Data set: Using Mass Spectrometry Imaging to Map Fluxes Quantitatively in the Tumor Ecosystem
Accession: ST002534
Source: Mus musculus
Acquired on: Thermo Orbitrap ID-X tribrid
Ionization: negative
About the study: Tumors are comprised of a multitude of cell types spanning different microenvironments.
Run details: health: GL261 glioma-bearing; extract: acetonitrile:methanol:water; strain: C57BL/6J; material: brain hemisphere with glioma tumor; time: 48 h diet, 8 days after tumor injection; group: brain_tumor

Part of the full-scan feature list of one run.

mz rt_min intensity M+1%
121.039 1.83 9.7e3 -
143.035 1.83 8.8e3 -
175.025 1.83 6.4e3 -
121.028 1.83 5.6e3 -
72.993 1.83 5.3e3 -
163.018 1.83 5.1e3 -
154.051 1.83 4.8e3 -
313.120 1.83 4.0e3 -
110.975 1.83 4.0e3 -
161.046 1.83 3.9e3 -
83.014 1.83 3.7e3 -
116.934 1.83 3.5e3 -
125.024 1.83 3.5e3 -
199.171 1.83 3.4e3 -
96.985 1.83 3.2e3 -
166.051 1.83 2.6e3 -
127.076 1.83 2.4e3 -
189.077 1.83 2.3e3 -
339.201 1.83 2.1e3 -
265.149 1.83 1.9e3 -
421.227 1.83 1.7e3 -
88.012 1.86 3.1e4 10
125.036 1.86 2.8e4 -
131.035 1.86 2.8e4 -
236.005 1.86 2.6e4 -
117.056 1.86 2.6e4 -
770.926 1.86 2.5e4 -
129.018 1.86 2.3e4 -
73.029 1.86 2.3e4 -
113.036 1.86 2.2e4 -
87.045 1.86 2.1e4 -
173.495 1.86 1.9e4 -
133.051 1.86 1.8e4 -
157.014 1.86 1.7e4 -
221.031 1.86 1.5e4 -
159.030 1.86 1.4e4 -
113.024 1.86 9.9e3 -
141.019 1.86 9.0e3 -
130.023 1.86 8.0e3 -
735.420 1.86 7.3e3 -
